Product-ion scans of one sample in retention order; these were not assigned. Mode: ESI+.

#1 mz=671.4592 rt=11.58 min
{"moz": [355.0843, 371.1161, 669.4998, 373.1010, 357.0791, 356.0820, 225.0502, 372.1141, 665.8219, 301.0774, 359.0364, 668.9802, 223.0671, 667.7996, 299.0771, 285.0161, 668.4808, 388.2602, 115.0773, 369.2494, 375.0786, 578.0557, 637.4354, 455.8476, 586.4010, 135.1249, 215.1610], "rel": [999, 564, 564, 455, 411, 384, 333, 330, 323, 320, 299, 282, 279, 275, 262, 255, 255, 245, 231, 224, 224, 221, 211, 207, 207, 204, 204]}

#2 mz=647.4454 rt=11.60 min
{"moz": [647.4498, 535.3220, 347.1782, 536.3215, 286.1409, 441.2919, 423.1990, 291.1155, 147.1163, 591.3933, 461.2567, 537.3290, 189.1674, 479.2670, 592.3959, 213.0768, 348.1755, 211.0611, 644.0930, 161.1367, 442.2922, 645.4955, 349.1239, 496.8282, 539.3718, 424.2025, 645.4117, 425.2017, 644.7452, 434.2896, 480.2556, 226.1246, 190.1221, 403.2371, 462.2639, 378.2704], "rel": [999, 135, 47, 46, 44, 43, 38, 35, 25, 25, 24, 23, 17, 17, 17, 16, 14, 13, 13, 13, 13, 12, 12, 12, 11, 11, 10, 10, 10, 10, 10, 9, 9, 9, 9, 8]}

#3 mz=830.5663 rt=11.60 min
{"moz": [830.5746, 828.5579, 770.5624, 295.1185, 316.1522, 334.1660, 277.1028, 288.1577, 254.1310, 352.1715, 771.5446, 660.4390, 829.0591, 656.4231, 827.6688, 249.1138, 826.6987, 270.1436, 769.5507, 828.8714, 300.1555, 598.4225, 272.1661, 305.1735, 437.2868, 718.4350, 710.5289, 718.4861, 310.1526, 347.2270, 672.7904, 520.3784, 598.3882, 827.8885, 719.4430, 233.1831], "rel": [999, 491, 202, 140, 134, 118, 117, 116, 83, 83, 80, 78, 77, 75, 75, 74, 74, 73, 66, 65, 63, 61, 60, 60, 60, 60, 60, 59, 58, 57, 54, 53, 51, 50, 49, 49]}

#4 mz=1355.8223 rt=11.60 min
{"moz": [709.3785, 1355.8279, 711.3779, 710.3783, 712.3864, 713.3882, 730.5250, 710.5192, 832.6048], "rel": [999, 672, 376, 349, 125, 54, 52, 44, 42]}

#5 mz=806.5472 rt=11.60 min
{"moz": [806.5473, 804.0804, 184.0747, 750.8286, 781.1793, 803.5629, 804.8423, 649.4606, 721.4926, 804.5638, 751.5219, 177.1136, 302.1711, 803.2025, 449.7343, 640.3917, 464.2960, 803.7595, 216.1668, 804.1796, 311.2979, 553.3817, 117.0899, 647.4708, 175.1337], "rel": [999, 157, 114, 92, 90, 90, 74, 67, 67, 67, 66, 65, 64, 64, 62, 61, 59, 58, 53, 53, 47, 47, 44, 44, 41]}

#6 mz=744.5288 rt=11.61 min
{"moz": [709.3781, 251.0898, 744.5315, 742.5209, 693.3470, 205.0887], "rel": [999, 152, 109, 72, 46, 41]}

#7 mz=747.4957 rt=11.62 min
{"moz": [709.3923, 710.3933, 711.3906], "rel": [999, 317, 223]}

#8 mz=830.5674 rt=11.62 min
{"moz": [828.5743, 770.5558, 334.1700, 288.1607, 426.2496, 771.5648, 295.1273, 316.1645, 658.4364, 828.8842, 374.1830, 827.6329, 306.1762, 772.5613, 827.5820, 332.1502, 259.1023, 277.1192, 549.2850, 768.5405, 544.2973, 710.4038, 718.4565, 296.1247, 337.1854, 747.5106, 410.2638, 219.1676, 272.1713, 210.1958, 367.9225, 210.1209, 305.1810, 311.0107, 768.5813, 826.5834], "rel": [999, 600, 540, 529, 382, 374, 341, 338, 311, 281, 276, 273, 270, 265, 265, 229, 215, 215, 210, 199, 196, 196, 196, 191, 186, 186, 177, 175, 172, 169, 166, 161, 156, 156, 153, 150]}

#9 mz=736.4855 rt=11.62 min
{"moz": [734.5119, 733.5411, 733.4923, 157.1240, 253.0774, 348.1413, 337.1099, 733.9991, 734.8519, 308.7177, 595.3680, 177.1166, 239.1037, 734.7438, 305.8763, 577.3619, 729.6260, 364.9187, 389.2737, 599.3881, 301.8651, 255.1857, 276.1585, 733.1979, 175.1340, 468.3168, 732.5466, 651.4384], "rel": [999, 928, 421, 417, 398, 393, 374, 355, 355, 346, 327, 308, 303, 303, 298, 298, 289, 284, 284, 284, 279, 275, 270, 251, 246, 237, 223, 218]}

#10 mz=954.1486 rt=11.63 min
{"moz": [951.1965, 164.9204, 952.2004, 647.4570, 389.2462, 817.5883, 447.3088, 838.5516, 115.0793, 477.8094, 122.0914, 952.0723, 951.3139, 175.1348, 371.2424, 680.4813, 951.6860, 648.4462, 952.5936, 607.4128, 949.7288, 951.9542], "rel": [999, 774, 724, 649, 624, 616, 600, 591, 483, 483, 474, 466, 416, 400, 383, 383, 383, 358, 350, 333, 325, 316]}

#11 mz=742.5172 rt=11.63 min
{"moz": [251.0957, 687.4880, 632.4283, 575.3682, 269.1081, 205.0861, 684.5334, 630.4065, 635.3864, 233.0838, 518.2872, 252.0977, 381.2309, 441.2540, 160.0833, 291.2263, 308.1516, 738.6046, 223.0947, 305.1721, 739.5139, 449.3412, 463.2454, 520.2827, 144.0779, 216.1378, 237.1589, 523.2604, 658.8023, 666.5274, 302.2038, 299.7437, 406.9431, 345.2277, 721.5099, 133.0991], "rel": [999, 515, 491, 482, 397, 393, 389, 366, 320, 291, 222, 213, 211, 187, 182, 171, 169, 164, 160, 160, 160, 155, 155, 149, 144, 144, 142, 142, 142, 142, 140, 135, 135, 133, 133, 131]}

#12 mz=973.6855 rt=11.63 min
{"moz": [157.1049, 826.6231, 969.6005, 970.7430, 235.1662, 505.3262, 970.6682, 172.1159, 969.6889, 214.1472, 561.3765, 767.4987, 966.2821, 679.4729, 117.0916, 680.4737, 895.1057, 971.7089, 233.1742, 536.3536, 593.3987, 955.6499, 911.6337], "rel": [999, 612, 603, 594, 586, 586, 560, 543, 543, 525, 525, 465, 448, 431, 405, 396, 379, 370, 362, 345, 345, 345, 327]}

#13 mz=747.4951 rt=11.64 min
{"moz": [709.4160, 710.4175, 711.4140, 693.3806], "rel": [999, 364, 289, 40]}

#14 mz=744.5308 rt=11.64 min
{"moz": [709.4132, 251.1047, 269.1150, 742.5547, 205.0959, 687.5100, 575.3827, 635.4091, 233.0929, 223.1074], "rel": [999, 320, 125, 96, 94, 90, 64, 48, 47, 42]}

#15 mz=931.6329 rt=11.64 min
{"moz": [928.6563, 929.6592, 929.2108, 331.2226, 175.1453, 929.8584, 207.1973, 561.7271, 929.4125, 928.0980, 491.1458, 689.4591, 123.0853, 647.4661, 853.6117, 902.6541, 649.5150, 868.6234, 928.2089, 869.6418], "rel": [999, 559, 175, 122, 117, 108, 91, 89, 88, 87, 82, 80, 75, 71, 71, 64, 63, 63, 60, 53]}

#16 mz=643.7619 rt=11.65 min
{"moz": [213.0857, 347.1928, 535.3477, 641.4750, 567.5002, 640.4381, 641.8040, 185.1223, 455.3630, 505.3583, 441.3097, 224.1642, 215.1624, 381.2330, 420.2999, 193.0600, 403.2575, 536.3550, 253.0807, 264.2904, 576.4138, 240.1561, 351.2393, 328.2451, 640.5489, 641.3649, 640.9632, 231.0940], "rel": [999, 749, 689, 621, 608, 574, 567, 554, 520, 506, 493, 466, 446, 446, 419, 412, 398, 398, 392, 392, 392, 385, 378, 371, 338, 338, 317, 311]}

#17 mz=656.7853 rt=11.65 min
{"moz": [395.2777, 273.2017, 653.4857, 331.2241, 583.4081, 165.1097, 219.1482, 415.7959, 445.3049, 189.0997, 315.8871, 618.9290, 652.4529, 376.2516, 653.5708, 277.1881, 421.9897, 502.3426, 617.4307, 273.1778, 314.2138, 653.1286, 424.2877, 351.7394, 654.0660, 172.1144], "rel": [999, 944, 759, 675, 648, 629, 620, 592, 592, 583, 583, 583, 573, 564, 555, 546, 546, 546, 536, 527, 527, 527, 518, 509, 490, 481]}

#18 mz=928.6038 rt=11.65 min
{"moz": [925.6769, 372.2054, 868.6238, 344.2004, 390.2095, 175.1414, 870.6440, 869.6239, 925.6086, 309.1716, 758.5320, 925.1726, 924.1667, 926.7422, 756.4971, 757.5332, 373.2217, 262.2219, 908.1562, 924.6703, 354.1855, 563.4315, 328.1984, 924.3021, 308.1749, 313.2591, 267.1108, 298.1922, 926.1948, 447.3028, 344.2471, 902.6505, 873.5931, 326.1934, 925.7996, 159.1520], "rel": [999, 841, 789, 705, 636, 526, 515, 478, 400, 389, 373, 368, 358, 358, 347, 347, 342, 336, 336, 336, 331, 326, 321, 321, 310, 310, 305, 300, 289, 284, 273, 273, 263, 247, 237, 221]}

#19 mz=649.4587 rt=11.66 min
{"moz": [647.4955, 213.0909, 535.3595, 347.2018, 441.3199, 291.1328, 477.3529, 147.1267, 589.4852, 195.0789, 189.1763, 537.3743, 292.1372, 423.2298, 424.2346, 348.2012, 536.3669, 453.3239, 365.2227, 214.0937, 311.0912, 385.2504, 442.3268, 196.0773, 591.4364, 149.0722, 177.0677, 363.1999, 175.1489, 476.3214, 646.5389, 305.1909, 409.3062, 478.3432, 233.1972, 511.3680], "rel": [999, 302, 249, 247, 220, 180, 171, 139, 118, 107, 104, 102, 95, 93, 81, 79, 79, 78, 75, 72, 71, 69, 67, 64, 64, 63, 60, 59, 55, 55, 55, 51, 50, 49, 49, 48]}

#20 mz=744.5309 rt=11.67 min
{"moz": [709.4263, 251.1087, 269.1223, 687.5256, 205.0995, 233.0978, 575.3956, 742.5687, 635.4161, 463.2575, 688.5354, 684.5609, 244.1472, 693.3923, 572.4307, 576.4099], "rel": [999, 304, 258, 140, 91, 84, 76, 73, 60, 57, 50, 47, 45, 43, 42, 40]}

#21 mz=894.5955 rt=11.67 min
{"moz": [892.6919, 892.1772, 891.7372, 447.3198, 233.1000, 359.2649, 244.1908, 786.0160, 792.5255, 609.3452, 874.8907, 384.2290, 721.1793, 101.0666, 748.5441, 747.5444, 892.9597, 173.1317, 563.4094, 231.1709, 505.3704, 749.5815, 709.4232, 892.0056, 545.4168, 891.6684], "rel": [999, 693, 619, 604, 500, 492, 470, 462, 447, 440, 440, 425, 425, 388, 388, 366, 366, 336, 328, 321, 313, 306, 298, 298, 291, 283]}

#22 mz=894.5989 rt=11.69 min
{"moz": [892.1982, 892.7061, 101.0664, 833.6703, 145.9865, 744.6042, 273.2060, 435.1492, 331.7522, 780.2526, 272.2010, 617.3114, 843.9514, 563.4346, 711.4224, 892.7849, 730.5944, 186.1373, 891.6425, 243.1706, 838.6248, 807.6016, 892.9339], "rel": [999, 872, 626, 582, 574, 567, 537, 455, 447, 447, 425, 425, 380, 366, 358, 350, 343, 328, 321, 298, 298, 283, 283]}

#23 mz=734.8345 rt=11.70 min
{"moz": [731.5725, 731.2579, 389.2630, 314.1389, 425.3080, 537.3441, 671.0759, 367.7360, 368.2572, 417.2848, 601.4047, 117.1008, 731.1941, 202.1334, 714.0211, 250.1593, 279.1653, 357.2509, 159.1436, 396.2633, 186.1334, 718.9988, 732.6043, 133.0975, 727.5574, 512.3726, 402.2778, 432.2945, 366.2531, 732.2183, 733.2078], "rel": [999, 548, 469, 432, 408, 402, 402, 396, 396, 396, 390, 371, 371, 366, 366, 359, 359, 359, 353, 353, 347, 347, 347, 335, 323, 317, 311, 299, 292, 286, 286]}

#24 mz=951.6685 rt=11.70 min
{"moz": [951.6696, 947.6844, 447.3267, 491.3525, 389.2806, 948.6706, 948.7240, 679.5258, 177.1437, 214.1462, 793.4973, 678.5052, 247.1830, 840.6333, 666.5051, 137.1159, 949.7834, 117.0966, 949.2810, 215.1779, 723.5458, 737.5466, 911.6864, 175.1470, 782.6017, 839.6092, 494.4217, 777.5070, 853.6544], "rel": [999, 816, 797, 761, 742, 660, 660, 623, 614, 587, 587, 568, 532, 532, 504, 486, 477, 467, 440, 431, 412, 412, 403, 394, 394, 376, 367, 367, 367]}

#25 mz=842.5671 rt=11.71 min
{"moz": [346.1906, 782.6118, 364.2050, 318.1953, 347.1923, 783.6089, 670.4855, 272.1915, 300.1790, 329.1851, 319.2017, 365.2044, 839.6653, 328.1768, 282.1634, 301.1811, 610.4464, 302.1910, 386.1837, 254.1658, 226.1805, 157.1347, 587.4047, 840.8121, 310.1533, 400.2669, 619.3868, 730.5095, 593.4305, 121.0746, 273.1812, 723.5963, 840.9827, 241.1131, 722.5861, 256.1826], "rel": [999, 912, 738, 530, 528, 452, 440, 435, 384, 373, 340, 340, 340, 334, 278, 269, 264, 250, 247, 219, 216, 205, 202, 202, 191, 191, 191, 191, 188, 168, 168, 168, 168, 166, 163, 157]}

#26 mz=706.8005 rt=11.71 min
{"moz": [705.0295, 703.5330, 115.0835, 211.0774, 704.5015, 172.1224, 525.3985, 249.1719, 702.8336, 654.4540, 388.2744, 700.2418, 387.9211, 259.8642, 337.2459, 363.2937, 526.3700, 704.9548, 705.2060, 130.1717, 293.8948, 703.6161, 539.4067], "rel": [999, 566, 458, 432, 422, 391, 371, 360, 360, 355, 324, 324, 319, 309, 309, 304, 299, 299, 299, 247, 247, 242, 232]}

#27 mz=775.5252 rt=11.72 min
{"moz": [184.0844, 551.3238, 772.6328, 701.5103, 663.4549, 424.2926, 534.7029, 393.2668, 664.4525, 772.7265, 773.3996, 645.4221, 771.6557, 773.7160, 273.2008, 607.4022, 646.4401, 662.5670, 533.3051, 771.6063, 772.5505], "rel": [999, 939, 915, 879, 867, 734, 722, 686, 590, 554, 554, 542, 529, 529, 506, 506, 493, 481, 457, 457, 457]}

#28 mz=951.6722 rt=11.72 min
{"moz": [505.3722, 175.1503, 948.6763, 949.7836, 949.6711, 723.5280, 947.6849, 781.6144, 557.0623, 947.9063, 864.7088, 491.3251, 621.4542, 622.0973, 949.2552, 563.4337, 949.6891, 608.4528, 157.1342, 942.7343, 679.5099, 947.3159, 186.1326, 447.3276], "rel": [999, 956, 939, 732, 724, 655, 655, 612, 595, 577, 525, 491, 491, 491, 474, 465, 448, 439, 388, 362, 353, 353, 336, 336]}

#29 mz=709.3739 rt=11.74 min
{"moz": [706.8570, 707.1872, 707.5227, 707.8579, 706.5314, 706.5703, 475.8472, 230.1677, 706.1868, 184.0877, 705.8726, 306.1545, 526.3907, 358.2679, 435.2961, 296.8889, 563.4118, 429.3407, 445.3072, 577.5522, 447.3367, 229.1610, 393.8215, 264.1965, 302.7363, 511.8675, 687.7534, 306.8927, 340.2646, 377.2388, 410.2771, 453.3257, 595.4553, 693.4019, 121.0763, 562.4526], "rel": [999, 954, 762, 342, 179, 160, 134, 117, 111, 102, 97, 88, 88, 81, 79, 72, 72, 70, 70, 70, 68, 67, 67, 66, 66, 66, 66, 65, 65, 65, 65, 64, 64, 64, 63, 63]}

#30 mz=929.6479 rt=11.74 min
{"moz": [737.5683, 233.1908, 447.3277, 795.6006, 175.1472, 869.6797, 157.1308, 925.7175, 853.6494, 927.6252, 498.8393, 927.9352, 389.2761, 505.3752, 445.3058, 157.1164, 185.1360, 283.3260, 680.5013, 195.1636, 924.2782, 843.9119, 868.6347, 117.0969, 927.8408, 927.6825, 290.0508], "rel": [999, 817, 666, 647, 609, 553, 509, 509, 471, 459, 440, 440, 421, 421, 415, 402, 402, 402, 402, 396, 396, 383, 383, 377, 377, 371, 364]}

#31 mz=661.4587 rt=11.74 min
{"moz": [549.3758, 437.2457, 225.0940, 658.4853, 658.1597, 179.0829, 601.4884, 550.3774, 325.1219, 658.5499, 659.5214, 167.0489, 325.2383, 658.3813, 117.1023, 266.0911, 643.8290, 226.0898, 659.1592, 377.2171, 658.4251, 234.1709, 419.2417, 151.0857, 490.3502, 489.3518], "rel": [999, 690, 611, 532, 482, 454, 387, 347, 299, 293, 217, 198, 192, 183, 180, 180, 180, 173, 164, 158, 154, 148, 148, 142, 132, 123]}

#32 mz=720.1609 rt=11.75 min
{"moz": [308.1674, 718.5381, 716.5132, 718.0278, 718.6133, 470.3317, 717.4564, 359.9149, 551.4271, 195.8199, 215.1617, 592.1014, 629.8026, 717.3654, 175.1517, 329.2535, 370.7794, 648.0208, 417.3105, 717.5467, 225.0974, 663.5862, 251.1224, 593.4299, 447.3257, 374.2498], "rel": [999, 692, 575, 503, 444, 424, 418, 411, 398, 392, 392, 392, 392, 379, 372, 372, 372, 372, 359, 359, 346, 320, 314, 314, 294, 287]}

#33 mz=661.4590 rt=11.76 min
{"moz": [549.3818, 225.0923, 550.3804, 437.2465, 658.5469, 601.4852, 207.0811, 659.5461, 489.3493, 197.0937, 179.0838, 438.2519, 377.2201, 602.4927, 325.1132, 659.6164, 551.3856, 151.0882, 658.8226, 226.0946, 265.0864, 658.1559, 490.3614, 603.4958, 546.4123, 304.1919, 268.1888, 600.5690, 419.2395, 180.0796, 326.1225, 602.5690, 297.2204, 362.2708, 208.0847, 545.4012], "rel": [999, 564, 372, 363, 247, 202, 200, 187, 183, 175, 143, 134, 131, 125, 123, 113, 86, 80, 76, 74, 73, 63, 57, 53, 52, 51, 50, 49, 48, 48, 47, 46, 45, 42, 41, 41]}

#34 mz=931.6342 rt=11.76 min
{"moz": [929.7200, 929.2382, 928.6876, 186.1394, 505.3776, 175.1479, 563.4230, 853.6448, 621.4659, 737.5587, 735.5383, 389.2762, 795.6009, 851.6302, 928.2410, 679.5015, 445.3047, 157.1122, 661.4974, 233.1936, 619.4539, 447.3264, 850.7001, 117.1010, 796.5917, 206.1629, 869.6796, 929.5962, 368.3033, 700.7626, 760.5794, 622.4673, 847.6968], "rel": [999, 740, 599, 301, 228, 172, 151, 151, 147, 133, 127, 125, 120, 120, 116, 112, 111, 105, 105, 103, 102, 98, 94, 90, 87, 85, 85, 85, 84, 84, 84, 80, 80]}

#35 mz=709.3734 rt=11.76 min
{"moz": [707.1927, 706.8581, 707.5283, 707.8583, 706.5220, 706.5733, 706.2070, 438.2925, 705.5364, 679.4929, 402.2748, 697.5442, 215.1772, 472.2462, 381.2725, 707.7405, 118.1087, 202.1412, 403.2821, 440.3034, 287.2136, 432.3022, 447.3047, 409.7810, 467.3318, 413.2548, 519.3870, 498.3622, 186.1339, 705.8867, 274.1963, 565.3909, 204.1678], "rel": [999, 848, 710, 484, 208, 130, 119, 116, 111, 93, 86, 82, 81, 81, 79, 78, 77, 77, 77, 77, 76, 76, 74, 73, 73, 72, 69, 64, 58, 58, 57, 55, 53]}

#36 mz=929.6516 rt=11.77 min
{"moz": [175.1440, 679.5149, 737.5480, 157.1179, 447.3235, 795.6050, 233.1942, 563.4123, 371.2709, 680.5085, 389.2752, 912.6969, 738.5540, 926.2213, 927.2254, 927.0006, 561.3845, 911.6947, 390.2841, 719.5565, 505.3620, 186.1444, 291.2399, 527.0453, 537.4565, 921.7173, 214.2329, 926.6687], "rel": [999, 672, 543, 525, 515, 488, 377, 350, 345, 345, 336, 336, 331, 331, 327, 318, 313, 308, 304, 304, 299, 295, 295, 285, 285, 285, 281, 281]}

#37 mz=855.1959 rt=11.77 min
{"moz": [356.1000, 355.0988, 445.1539, 447.1505, 223.0784, 357.0973, 281.0733, 358.0938, 371.1270, 446.1468, 373.1260, 341.0412, 299.0832, 372.1341, 852.3115, 853.2982, 286.0324, 430.1073, 285.0328, 224.0803, 608.9231, 225.0606, 300.0901, 374.1279, 361.0489, 282.0642, 661.4982, 520.1769, 851.6378, 431.1198, 226.0592, 853.6113, 360.0462, 345.0445, 578.1594, 853.6525], "rel": [999, 984, 839, 832, 788, 759, 704, 668, 665, 559, 537, 519, 468, 457, 447, 443, 432, 429, 407, 345, 345, 341, 331, 331, 323, 309, 305, 291, 291, 272, 269, 265, 261, 258, 258, 254]}

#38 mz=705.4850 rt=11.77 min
{"moz": [302.2274, 699.8679, 117.1024, 703.5698, 244.1926, 703.2054, 586.7823, 472.7087, 702.1854, 702.8807, 306.8799, 410.3045, 267.8534, 467.3232, 591.9196, 700.1968, 439.8152, 456.8574, 464.3313, 567.8922, 701.8845, 215.1800, 325.2324, 453.3251, 698.2121, 621.4338], "rel": [999, 999, 966, 833, 788, 755, 733, 688, 688, 688, 677, 677, 666, 655, 655, 655, 644, 644, 644, 644, 644, 633, 633, 633, 633, 622]}

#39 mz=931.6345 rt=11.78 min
{"moz": [929.7267, 929.2398, 175.1445, 186.1379, 928.6826, 505.3745, 563.4075, 679.5032, 233.1897, 621.4619, 795.5956, 215.1613, 661.5113, 737.5590, 157.1313, 244.1877, 911.6819, 927.7624, 115.0821, 603.4440, 331.2467, 662.4929, 372.2016, 390.2751, 680.5195, 853.6486, 117.1001, 273.2130, 389.2877, 869.6895, 445.3079, 429.3193, 908.1886], "rel": [999, 440, 210, 210, 190, 173, 163, 151, 150, 119, 116, 112, 112, 100, 87, 87, 82, 81, 78, 78, 76, 76, 74, 74, 74, 74, 70, 70, 69, 68, 67, 66, 66]}

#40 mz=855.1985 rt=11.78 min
{"moz": [371.1252, 355.0983, 372.1308, 852.3019, 359.0559, 357.0980, 356.0991, 223.0800, 373.1231, 360.0562, 225.0763, 447.1490, 431.1242, 445.1596, 299.0855, 446.1612, 361.0597, 853.6268, 343.0381, 285.0282, 217.1230, 269.0159, 342.0495, 283.0739, 298.1042, 341.0423, 224.0782, 301.0840, 429.1336, 362.0559, 175.1425, 577.1710, 300.0872, 852.6877, 358.0890, 522.2100], "rel": [999, 909, 627, 618, 553, 492, 479, 476, 457, 409, 340, 335, 296, 287, 285, 285, 268, 263, 250, 237, 228, 228, 228, 226, 226, 226, 222, 218, 211, 207, 185, 185, 176, 176, 172, 168]}

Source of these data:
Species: Tunicata
Instrument: Bruker Maxis qTOF
Study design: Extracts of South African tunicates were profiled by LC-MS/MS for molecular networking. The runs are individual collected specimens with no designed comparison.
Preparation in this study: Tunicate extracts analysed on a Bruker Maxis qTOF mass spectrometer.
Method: Bruker Maxis qTOF
Setting: South Africa marine collection
Material: tunicate extract
Study: South African Tunicate Collection
